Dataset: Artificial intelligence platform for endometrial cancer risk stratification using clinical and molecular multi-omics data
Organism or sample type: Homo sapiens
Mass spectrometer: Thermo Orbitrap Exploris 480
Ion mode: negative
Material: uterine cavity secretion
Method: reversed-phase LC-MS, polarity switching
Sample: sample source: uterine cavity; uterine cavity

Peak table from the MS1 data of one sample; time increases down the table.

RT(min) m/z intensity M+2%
10.68 907.534 6.7e5 -
10.69 353.342 2.6e6 -
10.69 775.547 4.6e5 -
10.70 881.518 4.0e6 17
10.71 827.563 1.8e6 -
10.71 200.940 7.9e5 -
10.71 118.927 6.8e5 -
10.71 100.938 5.6e5 -
10.71 853.576 5.1e5 -
10.71 806.497 4.9e5 -
10.71 597.484 4.5e5 -
10.72 136.892 2.5e6 -
10.72 204.940 2.1e6 -
10.72 202.940 1.5e6 -
10.72 201.941 1.3e6 -
10.72 198.942 1.3e6 -
10.72 748.528 9.7e5 26
10.72 178.888 5.1e5 -
10.72 150.890 5.0e5 -
10.73 117.929 2.7e6 -
10.73 94.981 2.0e6 -
10.73 135.895 1.0e6 -
10.73 212.850 9.0e5 -
10.73 210.849 6.9e5 -
10.73 118.993 5.9e5 -
10.73 100.930 5.4e5 -
10.73 206.851 5.0e5 -
10.73 208.849 4.3e5 -
10.74 740.523 3.7e6 -
10.74 599.320 3.5e6 7
10.74 826.560 3.0e6 -
10.74 437.268 1.3e6 -
10.74 180.860 1.2e6 -
10.74 95.976 1.0e6 -
10.74 174.861 8.4e5 -
10.74 852.573 8.3e5 -
10.74 205.878 8.3e5 -
10.74 177.860 7.9e5 -
10.74 162.914 7.9e5 -
10.74 714.508 7.9e5 -
